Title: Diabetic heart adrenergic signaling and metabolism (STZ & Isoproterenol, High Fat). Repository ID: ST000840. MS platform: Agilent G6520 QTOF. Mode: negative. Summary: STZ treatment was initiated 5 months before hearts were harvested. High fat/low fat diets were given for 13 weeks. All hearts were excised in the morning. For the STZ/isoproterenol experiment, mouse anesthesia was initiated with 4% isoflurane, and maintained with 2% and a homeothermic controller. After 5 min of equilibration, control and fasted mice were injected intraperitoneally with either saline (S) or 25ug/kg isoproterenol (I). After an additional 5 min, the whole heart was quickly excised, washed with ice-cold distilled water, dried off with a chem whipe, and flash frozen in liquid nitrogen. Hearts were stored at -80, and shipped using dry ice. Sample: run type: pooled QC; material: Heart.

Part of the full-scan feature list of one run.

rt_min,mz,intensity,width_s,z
3.67,479.157,9.8e2,36,-
3.67,359.101,9.3e2,26,-
3.69,191.169,4.3e3,16,1
3.69,868.504,3.0e3,72,-
3.69,743.445,2.9e3,32,-
3.69,168.980,2.6e3,15,-
3.69,733.369,1.5e3,15,1
3.69,132.084,1.1e3,32,-
3.69,161.124,9.0e2,15,-
3.69,271.088,8.4e2,11,-
3.71,409.219,3.8e3,14,1
3.71,574.428,2.9e3,21,-
3.71,986.560,1.7e3,18,-
3.71,735.379,1.3e3,10,-
3.71,395.212,1.0e3,10,-
3.71,858.504,9.1e2,26,1
3.72,924.463,2.1e3,47,-
3.72,193.112,1.8e3,14,-
3.72,285.083,1.7e3,15,-
3.72,413.239,9.3e2,11,-
3.72,889.801,9.2e2,9,-
3.74,511.305,4.4e3,16,1
3.74,860.514,3.5e3,34,1
3.74,135.109,2.5e3,16,-
3.74,175.139,2.4e3,17,-
3.74,411.224,2.2e3,9,-
3.74,828.515,2.1e3,48,-
3.74,249.172,1.6e3,17,-
3.74,679.446,1.5e3,12,-
3.74,147.109,1.1e3,15,-
3.76,191.170,4.3e3,16,-
3.76,900.544,3.5e3,49,1
3.76,677.431,2.1e3,11,1
3.76,286.246,1.5e3,14,-
3.76,369.224,1.5e3,18,-
3.76,121.094,1.4e3,15,-
3.76,153.083,1.1e3,16,-
3.76,407.241,1.1e3,8,-
3.76,149.124,8.6e2,13,-
3.77,387.188,3.4e3,10,-
